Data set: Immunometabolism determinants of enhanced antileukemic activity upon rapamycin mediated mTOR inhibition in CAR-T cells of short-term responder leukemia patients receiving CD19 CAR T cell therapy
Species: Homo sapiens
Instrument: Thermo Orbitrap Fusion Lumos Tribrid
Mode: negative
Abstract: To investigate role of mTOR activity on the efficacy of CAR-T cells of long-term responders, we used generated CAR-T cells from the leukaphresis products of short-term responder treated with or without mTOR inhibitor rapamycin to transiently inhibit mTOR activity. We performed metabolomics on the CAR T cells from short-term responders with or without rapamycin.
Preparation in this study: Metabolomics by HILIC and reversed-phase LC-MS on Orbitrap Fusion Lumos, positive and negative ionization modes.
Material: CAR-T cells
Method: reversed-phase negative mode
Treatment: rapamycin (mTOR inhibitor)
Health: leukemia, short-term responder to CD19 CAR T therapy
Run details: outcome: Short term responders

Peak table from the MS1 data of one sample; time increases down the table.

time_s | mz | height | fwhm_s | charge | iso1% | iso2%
65 | 540.9887 | 3.0e5 | 2 | - | - | -
65 | 241.0919 | 1.5e5 | 3 | - | - | -
65 | 455.8627 | 1.5e5 | 3 | - | - | -
65 | 173.1044 | 1.5e5 | 3 | - | - | -
66 | 717.1085 | 4.9e5 | 2 | - | - | -
66 | 785.0958 | 4.3e5 | 3 | - | - | -
66 | 349.0688 | 4.1e5 | 2 | - | - | -
66 | 649.1215 | 3.9e5 | 2 | - | - | -
66 | 517.9885 | 3.1e5 | 2 | - | - | -
66 | 335.0087 | 2.9e5 | 2 | - | - | -
66 | 307.9976 | 2.8e5 | 2 | - | - | -
66 | 581.1335 | 2.7e5 | 2 | - | - | -
66 | 184.9160 | 2.6e5 | 4 | - | - | -
66 | 259.0732 | 1.9e5 | 2 | - | - | -
66 | 146.9385 | 1.8e5 | 6 | - | - | -
66 | 158.9786 | 1.6e5 | 3 | - | - | -
66 | 303.9139 | 1.1e5 | 2 | - | - | -
66 | 258.9157 | 9.1e4 | 2 | - | - | -
66 | 377.0091 | 6.4e5 | 3 | 1 | 19 | -
66 | 395.9571 | 5.8e5 | 2 | - | - | -
66 | 513.1459 | 5.1e5 | 3 | 1 | 21 | -
66 | 588.0506 | 4.8e5 | 2 | - | - | -
66 | 757.2527 | 4.7e5 | 2 | - | - | -
66 | 541.1174 | 4.0e5 | 2 | - | - | -
66 | 349.0241 | 3.8e5 | 3 | 1 | 24 | -
66 | 459.1146 | 3.8e5 | 2 | - | - | -
66 | 450.0016 | 3.6e5 | 2 | 1 | 37 | -
66 | 417.0119 | 3.2e5 | 2 | - | - | -
66 | 656.0383 | 3.0e5 | 2 | - | - | -
66 | 267.0210 | 2.5e5 | 2 | - | - | -
66 | 289.9867 | 1.7e5 | 3 | - | - | -
66 | 240.0100 | 1.6e5 | 2 | - | - | -
66 | 512.9841 | 1.6e5 | 2 | - | - | -
66 | 411.9311 | 1.4e5 | 2 | - | - | -
66 | 550.0667 | 1.4e5 | 4 | - | - | -
66 | 297.0471 | 1.3e5 | 2 | - | - | -
66 | 363.0386 | 1.1e5 | 4 | - | - | -
66 | 439.9777 | 7.5e4 | 3 | - | - | -
67 | 327.9697 | 6.3e5 | 3 | - | - | -
67 | 259.9822 | 5.1e5 | 4 | - | - | -
67 | 104.0353 | 5.1e5 | 4 | - | - | -
67 | 473.1300 | 4.9e5 | 2 | - | - | -
67 | 382.0139 | 4.4e5 | 4 | - | - | -
67 | 281.0366 | 3.9e5 | 3 | - | - | -
67 | 113.0356 | 3.7e5 | 4 | - | - | -
67 | 221.9997 | 3.5e5 | 3 | - | - | -
67 | 295.0503 | 3.5e5 | 4 | - | - | -
67 | 414.0932 | 2.9e5 | 3 | - | - | -
67 | 496.0960 | 2.6e5 | 2 | - | - | -
67 | 371.9899 | 1.6e5 | 5 | - | - | -
67 | 482.0800 | 1.6e5 | 2 | - | - | -
67 | 345.9606 | 1.3e5 | 5 | - | - | -
67 | 207.9992 | 1.2e5 | 4 | - | - | -
67 | 496.0193 | 9.0e4 | 4 | - | - | -
67 | 414.0163 | 8.7e4 | 4 | - | - | -
67 | 277.9729 | 5.8e5 | 6 | - | - | -
67 | 400.0621 | 5.7e5 | 3 | - | - | -
67 | 278.0427 | 5.6e5 | 3 | - | - | -
67 | 392.1110 | 5.2e5 | 4 | - | - | -
67 | 251.0319 | 3.7e5 | 2 | - | - | -
67 | 417.1553 | 3.6e5 | 3 | - | - | -
67 | 304.0027 | 3.1e5 | 5 | - | - | -
67 | 552.1393 | 2.9e5 | 2 | - | - | -
67 | 360.0463 | 2.7e5 | 3 | - | - | -
67 | 474.1300 | 2.7e5 | 3 | - | - | -
67 | 301.0090 | 2.3e5 | 4 | - | - | -
67 | 406.9791 | 2.1e5 | 3 | - | - | -
67 | 200.0176 | 2.1e5 | 3 | - | - | -
67 | 299.0975 | 2.0e5 | 2 | - | - | -
67 | 284.0986 | 2.0e5 | 3 | - | - | -
67 | 599.0725 | 2.0e5 | 2 | - | - | -
67 | 622.1869 | 1.9e5 | 2 | - | - | -
67 | 313.1131 | 1.9e5 | 4 | - | - | -
67 | 161.0456 | 1.8e5 | 6 | - | - | -
67 | 186.0384 | 1.8e5 | 5 | - | - | -
67 | 272.0863 | 1.6e5 | 2 | - | - | -
67 | 428.0334 | 1.6e5 | 2 | - | - | -
67 | 444.0829 | 1.5e5 | 3 | - | - | -
67 | 114.0197 | 1.4e5 | 3 | - | - | -
67 | 323.9788 | 1.4e5 | 5 | - | - | -
67 | 539.1072 | 1.2e5 | 2 | - | - | -
67 | 378.1317 | 1.2e5 | 2 | - | - | -
67 | 621.1266 | 1.2e5 | 2 | - | - | -
67 | 346.0310 | 1.0e5 | 3 | - | - | -
67 | 207.9687 | 9.9e4 | 4 | - | - | -
67 | 146.0574 | 8.2e4 | 4 | - | - | -
67 | 404.0663 | 7.9e4 | 4 | - | - | -
67 | 448.0057 | 7.5e4 | 2 | - | - | -
68 | 127.0512 | 6.1e5 | 4 | - | - | -
68 | 553.1231 | 4.7e5 | 3 | - | - | -
68 | 140.0118 | 4.2e5 | 5 | - | - | -
68 | 575.1050 | 3.5e5 | 3 | - | - | -
68 | 420.1578 | 3.4e5 | 4 | - | - | -
68 | 300.0814 | 3.2e5 | 4 | - | - | -
68 | 336.0790 | 3.1e5 | 4 | - | - | -
68 | 338.9915 | 2.7e5 | 3 | - | - | -
68 | 282.0360 | 2.7e5 | 5 | - | - | -
68 | 325.1254 | 2.2e5 | 4 | - | - | -
68 | 678.0819 | 1.9e5 | 2 | - | - | -
68 | 439.0553 | 1.7e5 | 3 | - | - | -
68 | 322.0634 | 1.6e5 | 3 | - | - | -
68 | 656.0995 | 1.5e5 | 2 | - | - | -
68 | 546.1410 | 1.5e5 | 4 | - | - | -
68 | 722.1021 | 1.4e5 | 2 | - | - | -
68 | 547.0586 | 1.4e5 | 3 | - | - | -
68 | 634.1172 | 1.4e5 | 2 | - | - | -
68 | 181.9661 | 1.4e5 | 5 | - | - | -
68 | 700.1197 | 1.4e5 | 3 | - | - | -
68 | 483.0761 | 1.3e5 | 4 | - | - | -
68 | 509.1023 | 1.3e5 | 2 | - | - | -
68 | 422.1007 | 1.3e5 | 3 | - | - | -
68 | 146.0379 | 1.2e5 | 4 | - | - | -
68 | 287.0086 | 1.2e5 | 2 | - | - | -
68 | 273.0703 | 1.2e5 | 4 | - | - | -
68 | 469.0592 | 1.2e5 | 2 | - | - | -
68 | 591.0798 | 9.8e4 | 3 | - | - | -
68 | 424.9701 | 8.4e4 | 4 | - | - | -
68 | 311.1098 | 8.4e4 | 2 | - | - | -
68 | 319.9767 | 8.3e4 | 5 | - | - | -
68 | 352.0529 | 7.7e4 | 3 | - | - | -
69 | 279.0267 | 6.8e5 | 4 | - | - | -
69 | 314.0971 | 6.1e5 | 4 | 1 | 9 | -
69 | 462.0213 | 4.9e5 | 3 | - | - | -
69 | 418.0008 | 4.8e5 | 4 | - | - | -
69 | 361.0454 | 4.7e5 | 4 | 1 | 10 | -
69 | 118.0510 | 4.5e5 | 5 | - | - | -
69 | 286.9778 | 4.1e5 | 4 | - | - | -
69 | 263.9250 | 3.7e5 | 5 | - | - | -
69 | 205.9220 | 3.4e5 | 4 | - | - | -
69 | 125.0066 | 3.3e5 | 4 | - | - | -
69 | 154.0275 | 3.3e5 | 5 | - | - | -
69 | 330.9985 | 3.2e5 | 4 | - | - | -
69 | 383.0121 | 2.7e5 | 5 | - | - | -
69 | 304.0709 | 2.1e5 | 4 | - | - | -
69 | 356.9824 | 2.0e5 | 4 | - | - | -
69 | 323.0478 | 1.8e5 | 5 | - | - | -
69 | 265.0475 | 1.7e5 | 4 | - | - | -
69 | 545.1719 | 1.6e5 | 3 | - | - | -
69 | 370.9292 | 1.4e5 | 3 | - | - | -
69 | 470.0431 | 1.4e5 | 3 | - | - | -
69 | 587.0357 | 1.4e5 | 3 | - | - | -
69 | 125.0044 | 1.4e5 | 5 | - | - | -
69 | 564.9973 | 1.2e5 | 2 | - | - | -
69 | 298.1144 | 1.1e5 | 4 | - | - | -
69 | 454.0708 | 1.1e5 | 4 | - | - | -
69 | 609.0186 | 1.1e5 | 3 | - | - | -
69 | 251.0178 | 1.1e5 | 3 | - | - | -
69 | 597.1443 | 1.1e5 | 2 | - | - | -
69 | 543.0153 | 1.1e5 | 2 | - | - | -
69 | 331.9949 | 1.1e5 | 3 | - | - | -
69 | 106.9809 | 1.1e5 | 5 | - | - | -
69 | 580.0543 | 1.0e5 | 4 | - | - | -
69 | 499.0505 | 1.0e5 | 3 | - | - | -
69 | 426.0237 | 9.9e4 | 2 | - | - | -
69 | 309.0470 | 8.8e4 | 4 | - | - | -
69 | 448.0623 | 8.0e4 | 3 | - | - | -
69 | 115.0037 | 7.9e4 | 4 | - | - | -
69 | 440.0392 | 6.6e5 | 3 | - | - | -
69 | 433.0569 | 5.9e5 | 4 | 1 | 12 | -
69 | 301.0654 | 4.9e5 | 4 | - | - | -
69 | 411.0751 | 3.8e5 | 3 | - | - | -
69 | 484.0594 | 3.8e5 | 4 | - | - | -
69 | 432.0882 | 3.2e5 | 3 | - | - | -
69 | 309.0166 | 3.0e5 | 4 | - | - | -
69 | 506.0413 | 2.1e5 | 4 | 1 | 41 | 54
69 | 448.9869 | 2.1e5 | 3 | - | - | -
69 | 462.0778 | 1.9e5 | 3 | - | - | -
69 | 477.9950 | 1.6e5 | 3 | - | - | -
69 | 345.0281 | 1.4e5 | 4 | - | - | -
69 | 498.0908 | 1.3e5 | 3 | - | - | -
69 | 500.0330 | 1.2e5 | 3 | - | - | -
69 | 147.0428 | 1.1e5 | 4 | - | - | -
69 | 530.0801 | 1.1e5 | 2 | - | - | -
69 | 406.9988 | 1.1e5 | 3 | - | - | -
69 | 224.9328 | 1.0e5 | 4 | - | - | -
69 | 521.0324 | 1.0e5 | 2 | - | - | -
69 | 631.0565 | 9.1e4 | 2 | - | - | -
69 | 398.9858 | 9.1e4 | 4 | - | - | -
69 | 456.0126 | 8.8e4 | 2 | - | - | -
69 | 301.0243 | 8.6e4 | 3 | - | - | -
69 | 522.0152 | 8.5e4 | 2 | - | - | -
69 | 328.1274 | 7.7e4 | 3 | - | - | -
70 | 359.0450 | 6.6e5 | 4 | - | - | -
70 | 346.0105 | 5.7e5 | 4 | 1 | 21 | -
70 | 102.0561 | 4.7e5 | 5 | - | - | -
70 | 268.9297 | 3.9e5 | 5 | - | - | -
70 | 383.0836 | 3.1e5 | 4 | - | - | -
70 | 183.9707 | 2.8e5 | 5 | - | - | -
70 | 494.1942 | 2.6e5 | 4 | - | - | -
70 | 493.0069 | 2.3e5 | 3 | - | - | -
70 | 353.0369 | 2.2e5 | 3 | - | - | -
70 | 379.0207 | 2.1e5 | 4 | - | - | -
70 | 331.0550 | 2.0e5 | 3 | - | - | -
70 | 329.1120 | 1.9e5 | 3 | - | - | -
70 | 375.0186 | 1.9e5 | 4 | - | - | -
70 | 324.9800 | 1.7e5 | 4 | - | - | -
70 | 279.9820 | 1.6e5 | 3 | - | - | -
70 | 572.1268 | 1.5e5 | 2 | - | - | -
70 | 405.0661 | 1.5e5 | 4 | - | - | -
70 | 449.0977 | 1.5e5 | 2 | - | - | -
70 | 550.1451 | 1.5e5 | 2 | - | - | -
70 | 477.0773 | 1.3e5 | 3 | - | - | -
70 | 313.9740 | 1.3e5 | 4 | - | - | -
70 | 198.0384 | 1.2e5 | 4 | - | - | -
70 | 287.0861 | 1.1e5 | 3 | - | - | -
70 | 528.1058 | 1.1e5 | 3 | - | - | -
70 | 369.9774 | 1.1e5 | 3 | - | - | -
70 | 437.9649 | 1.0e5 | 3 | - | - | -
70 | 269.9375 | 1.0e5 | 4 | - | - | -
70 | 317.0578 | 9.7e4 | 4 | - | - | -
70 | 326.9802 | 9.7e4 | 3 | - | - | -
70 | 351.0939 | 9.5e4 | 3 | - | - | -
70 | 414.9498 | 9.2e4 | 3 | - | - | -
70 | 471.0249 | 9.1e4 | 2 | - | - | -
70 | 323.0629 | 8.4e4 | 2 | - | - | -
70 | 401.0029 | 8.2e4 | 4 | - | - | -
70 | 392.9677 | 7.8e4 | 4 | - | - | -
70 | 397.1148 | 7.7e4 | 2 | - | - | -
70 | 122.9855 | 7.5e4 | 4 | - | - | -
70 | 376.1015 | 5.7e5 | 4 | - | - | -
70 | 253.0863 | 4.4e5 | 4 | - | - | -
70 | 245.9709 | 4.2e5 | 4 | - | - | -
70 | 370.0883 | 4.2e5 | 3 | - | - | -
70 | 425.1310 | 3.9e5 | 2 | - | - | -
70 | 198.9364 | 3.6e5 | 8 | - | - | -
70 | 455.0955 | 3.4e5 | 4 | - | - | -
70 | 251.9892 | 2.6e5 | 5 | - | - | -
70 | 200.9730 | 2.4e5 | 4 | - | - | -
70 | 244.9628 | 2.0e5 | 4 | - | - | -
70 | 401.0182 | 1.6e5 | 2 | - | - | -
70 | 402.1649 | 1.5e5 | 3 | - | - | -
70 | 173.9262 | 1.5e5 | 6 | - | - | -
70 | 385.9854 | 1.4e5 | 3 | - | - | -
70 | 493.1181 | 1.3e5 | 2 | - | - | -
70 | 358.9557 | 1.3e5 | 3 | - | - | -
70 | 174.9561 | 1.3e5 | 6 | - | - | -
70 | 174.0884 | 1.3e5 | 4 | - | - | -
70 | 354.0474 | 1.2e5 | 5 | - | - | -
70 | 253.9785 | 1.2e5 | 3 | - | - | -
70 | 218.0104 | 1.2e5 | 4 | - | - | -
70 | 131.0826 | 1.1e5 | 4 | - | - | -
70 | 481.0351 | 1.1e5 | 2 | - | - | -
70 | 129.9364 | 1.1e5 | 6 | - | - | -
70 | 231.9318 | 9.8e4 | 6 | - | - | -
70 | 471.1516 | 9.8e4 | 2 | - | - | -
70 | 372.9862 | 8.9e4 | 3 | - | - | -
70 | 312.9655 | 8.9e4 | 4 | - | - | -
70 | 227.0773 | 8.6e4 | 2 | - | - | -
70 | 267.9530 | 8.1e4 | 3 | - | - | -
70 | 166.0180 | 7.6e4 | 3 | - | - | -
71 | 144.9236 | 5.9e5 | 8 | - | - | -
71 | 100.9337 | 5.4e5 | 9 | - | - | -
71 | 132.9234 | 4.7e5 | 8 | - | - | -
71 | 374.0313 | 3.6e5 | 3 | - | - | -
71 | 543.1628 | 2.1e5 | 3 | - | - | -
71 | 118.9269 | 2.1e5 | 8 | - | - | -
71 | 346.0910 | 1.7e5 | 4 | - | - | -
71 | 307.1148 | 1.4e5 | 4 | - | - | -
71 | 139.9846 | 1.3e5 | 4 | - | - | -
71 | 204.0045 | 1.1e5 | 5 | - | - | -
71 | 261.8509 | 7.8e4 | 2 | - | - | -
72 | 406.0195 | 5.6e5 | 3 | - | - | -
72 | 363.9252 | 5.0e5 | 2 | - | - | -
72 | 277.0330 | 4.9e5 | 2 | - | - | -
72 | 363.9818 | 4.3e5 | 2 | - | - | -
72 | 341.9434 | 4.2e5 | 2 | - | - | -
72 | 114.9341 | 3.9e5 | 7 | - | - | -
72 | 445.0535 | 3.8e5 | 4 | 1 | 15 | -
72 | 357.0505 | 3.8e5 | 4 | - | - | -
72 | 461.9023 | 2.5e5 | 2 | - | - | -
72 | 279.0486 | 2.5e5 | 2 | - | - | -
72 | 219.0455 | 1.4e5 | 3 | - | - | -
72 | 301.0537 | 9.7e4 | 4 | - | - | -
72 | 142.9752 | 6.7e5 | 3 | - | - | -
72 | 465.7941 | 6.1e5 | 2 | 1 | 31 | -
72 | 247.8580 | 6.0e5 | 2 | - | - | -
72 | 474.0315 | 5.9e5 | 2 | - | - | -
72 | 456.8468 | 5.5e5 | 2 | - | - | -
72 | 669.9861 | 5.5e5 | 2 | - | - | -
72 | 335.0687 | 5.4e5 | 3 | - | - | -
72 | 554.8231 | 4.8e5 | 2 | - | - | -
72 | 345.8351 | 4.5e5 | 2 | - | - | -
72 | 475.9899 | 4.2e5 | 2 | - | - | -
72 | 316.8540 | 3.9e5 | 3 | - | - | -
72 | 231.8635 | 3.6e5 | 2 | - | - | -
72 | 378.0128 | 3.5e5 | 2 | - | - | -
72 | 384.0373 | 3.3e5 | 2 | - | - | -
72 | 767.9619 | 3.0e5 | 2 | - | - | -
72 | 417.9387 | 2.6e5 | 2 | - | - | -
72 | 585.7533 | 2.4e5 | 2 | - | - | -
72 | 691.9674 | 2.4e5 | 2 | - | - | -
72 | 346.8430 | 2.2e5 | 2 | - | - | -
72 | 294.8718 | 1.7e5 | 2 | - | - | -
72 | 225.8975 | 1.6e5 | 2 | - | - | -
72 | 258.0385 | 1.5e5 | 3 | - | - | -
72 | 312.0258 | 1.5e5 | 2 | - | - | -
72 | 472.8204 | 1.4e5 | 2 | - | - | -
72 | 132.8682 | 1.4e5 | 6 | - | - | -
72 | 327.8247 | 1.3e5 | 2 | - | - | -
72 | 233.8605 | 1.2e5 | 2 | - | - | -
72 | 412.0316 | 1.2e5 | 4 | - | - | -
72 | 674.7823 | 1.0e5 | 2 | - | - | -
72 | 256.8755 | 1.0e5 | 5 | - | - | -
72 | 208.9469 | 9.9e4 | 4 | - | - | -
72 | 348.8437 | 9.8e4 | 3 | - | - | -
72 | 405.0923 | 9.0e4 | 2 | - | - | -
72 | 436.8133 | 8.4e4 | 2 | - | - | -
73 | 563.7711 | 6.0e5 | 2 | 1 | 24 | -
73 | 428.8566 | 6.0e5 | 3 | - | - | -
73 | 608.8371 | 5.7e5 | 2 | - | - | -
73 | 648.0042 | 5.0e5 | 2 | - | - | -
73 | 403.7942 | 4.9e5 | 4 | 1 | 14 | 32
73 | 318.8771 | 4.2e5 | 3 | - | - | -
73 | 352.8617 | 4.1e5 | 3 | - | - | -
73 | 296.8951 | 4.1e5 | 3 | - | - | -
73 | 661.7489 | 4.0e5 | 2 | - | - | -
73 | 274.8876 | 3.9e5 | 8 | - | - | -
73 | 759.7252 | 3.7e5 | 2 | - | - | -
73 | 446.8209 | 3.6e5 | 3 | - | - | -
73 | 728.7955 | 3.5e5 | 2 | - | - | -
73 | 652.8010 | 3.3e5 | 2 | - | - | -
73 | 450.8386 | 3.3e5 | 3 | - | - | -
73 | 186.9651 | 3.2e5 | 4 | - | - | -
73 | 548.8150 | 3.1e5 | 3 | - | - | -
73 | 283.8349 | 2.8e5 | 3 | - | - | -
73 | 308.0992 | 2.7e5 | 5 | - | - | -
73 | 737.7435 | 2.4e5 | 2 | - | - | -
73 | 526.8318 | 2.3e5 | 2 | - | - | -
73 | 289.0334 | 2.3e5 | 5 | - | - | -
73 | 378.9819 | 2.2e5 | 4 | - | - | -
73 | 683.7302 | 2.1e5 | 2 | - | - | -
73 | 706.8136 | 2.0e5 | 2 | - | - | -
73 | 316.9099 | 1.9e5 | 3 | - | - | -
73 | 532.7942 | 1.9e5 | 2 | - | - | -
73 | 414.8312 | 1.8e5 | 2 | - | - | -
73 | 857.7017 | 1.7e5 | 3 | - | - | -
73 | 573.9659 | 1.7e5 | 2 | - | - | -
73 | 178.8844 | 1.6e5 | 2 | - | - | -
73 | 218.0354 | 1.5e5 | 4 | - | - | -
73 | 826.7728 | 1.5e5 | 2 | - | - | -
73 | 646.7915 | 1.5e5 | 2 | - | - | -
73 | 414.8873 | 1.5e5 | 2 | - | - | -
73 | 366.0268 | 1.4e5 | 5 | - | - | -
73 | 570.7967 | 1.4e5 | 2 | - | - | -
73 | 488.3273 | 1.4e5 | 2 | - | - | -
73 | 218.9328 | 1.3e5 | 3 | - | - | -
73 | 476.9588 | 1.3e5 | 3 | - | - | -
73 | 630.7717 | 1.3e5 | 2 | - | - | -
73 | 624.8080 | 1.3e5 | 2 | - | - | -
73 | 468.8026 | 1.2e5 | 2 | - | - | -
73 | 354.8509 | 1.2e5 | 4 | - | - | -
73 | 448.8164 | 1.2e5 | 2 | - | - | -
73 | 394.8468 | 1.2e5 | 8 | - | - | -
73 | 501.7713 | 1.1e5 | 2 | - | - | -
73 | 566.7797 | 1.1e5 | 2 | - | - | -
73 | 439.8180 | 1.1e5 | 2 | - | - | -
73 | 406.8015 | 1.1e5 | 2 | - | - | -
73 | 848.7534 | 1.1e5 | 2 | - | - | -
73 | 406.0762 | 1.0e5 | 3 | - | - | -
73 | 744.7679 | 1.0e5 | 2 | - | - | -
73 | 537.3153 | 9.7e4 | 2 | - | - | -
73 | 668.8166 | 9.2e4 | 3 | - | - | -
73 | 635.2933 | 9.1e4 | 2 | - | - | -
73 | 267.8214 | 9.1e4 | 3 | - | - | -
73 | 879.6832 | 8.9e4 | 2 | - | - | -
73 | 124.9646 | 8.6e4 | 4 | - | - | -
73 | 574.9357 | 8.6e4 | 2 | - | - | -
73 | 319.0441 | 8.5e4 | 5 | - | - | -
73 | 456.7995 | 8.1e4 | 2 | - | - | -
73 | 499.3180 | 8.0e4 | 2 | - | - | -
73 | 387.8464 | 7.9e4 | 2 | - | - | -
73 | 679.8069 | 7.8e4 | 3 | - | - | -
73 | 646.2840 | 7.5e4 | 2 | - | - | -
73 | 488.8778 | 4.3e5 | 2 | - | - | -
73 | 284.8430 | 4.1e5 | 4 | - | - | -
73 | 178.9403 | 3.7e5 | 4 | - | - | -
73 | 252.9055 | 3.0e5 | 4 | - | - | -
73 | 265.8243 | 2.9e5 | 4 | - | - | -
73 | 286.8424 | 2.3e5 | 5 | - | - | -
73 | 294.9280 | 1.9e5 | 3 | - | - | -
73 | 323.8060 | 1.9e5 | 4 | - | - | -
73 | 290.9664 | 1.8e5 | 8 | - | - | -
73 | 470.7006 | 1.7e5 | 6 | - | - | -
73 | 241.0123 | 1.6e5 | 10 | - | - | -
73 | 384.8199 | 1.6e5 | 3 | - | - | -
73 | 379.8167 | 1.6e5 | 3 | - | - | -
73 | 341.7942 | 1.5e5 | 14 | - | - | -
73 | 288.8396 | 1.4e5 | 5 | - | - | -
73 | 366.9608 | 1.3e5 | 3 | - | - | -
73 | 276.8845 | 1.2e5 | 7 | - | - | -
73 | 343.7912 | 1.2e5 | 13 | - | - | -
73 | 472.6978 | 1.2e5 | 3 | - | - | -
73 | 388.9428 | 1.1e5 | 4 | - | - | -
73 | 243.8638 | 8.6e4 | 4 | - | - | -
73 | 138.9849 | 8.4e4 | 5 | - | - | -
73 | 486.9197 | 7.7e4 | 2 | - | - | -
74 | 268.9836 | 6.3e5 | 5 | - | - | -
74 | 233.8352 | 6.3e5 | 3 | - | - | -
74 | 233.0071 | 2.3e5 | 4 | - | - | -
74 | 151.8745 | 2.2e5 | 10 | - | - | -
